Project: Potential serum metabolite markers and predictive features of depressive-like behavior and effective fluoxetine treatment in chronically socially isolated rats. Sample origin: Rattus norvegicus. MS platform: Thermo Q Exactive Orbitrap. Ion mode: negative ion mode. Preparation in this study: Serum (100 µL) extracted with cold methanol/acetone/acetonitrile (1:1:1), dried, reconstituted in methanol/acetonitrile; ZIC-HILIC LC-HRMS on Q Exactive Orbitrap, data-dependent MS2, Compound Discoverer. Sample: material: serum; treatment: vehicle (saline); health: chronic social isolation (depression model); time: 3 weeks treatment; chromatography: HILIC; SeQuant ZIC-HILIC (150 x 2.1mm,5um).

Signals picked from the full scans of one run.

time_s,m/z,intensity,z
1202,460.9536,1.3e4,-
1202,130.9848,1.1e4,-
1202,182.9468,1.1e4,-
1202,434.8717,9.9e3,-
1202,152.0363,9.5e3,-
1202,164.0363,8.5e3,-
1205,218.9827,2.7e5,1
1205,304.9139,9.7e4,-
1205,118.9675,9.2e4,-
1205,286.9696,4.6e4,-
1205,448.8648,8.6e3,-
1205,130.9587,7.8e3,-
1205,478.8980,7.8e3,-
1208,146.9624,3.9e5,-
1208,188.9725,8.7e4,-
1208,242.9435,6.3e4,-
1208,416.9276,1.9e4,-
1208,130.9668,1.7e4,-
1208,392.9665,1.6e4,-
1208,166.9252,1.5e4,-
1208,150.9551,1.0e4,-
1212,320.8862,4.3e4,-
1212,174.9508,3.2e4,-
1212,191.9471,2.7e4,-
1212,89.0067,1.9e4,-
1212,172.9776,8.7e3,-
1212,127.8714,7.8e3,-
1215,164.9282,4.4e4,-
1215,129.0206,2.8e4,-
1215,129.0319,1.3e4,-
1215,174.9672,1.2e4,-
1215,169.0878,1.1e4,-
1215,112.0054,9.5e3,-
1215,178.8436,7.9e3,-
1215,216.9671,7.6e3,-
1218,330.9958,2.5e4,-
1218,197.0229,2.1e4,-
1218,318.9070,1.6e4,-
1218,398.9832,1.3e4,-
1218,77.0156,1.2e4,-
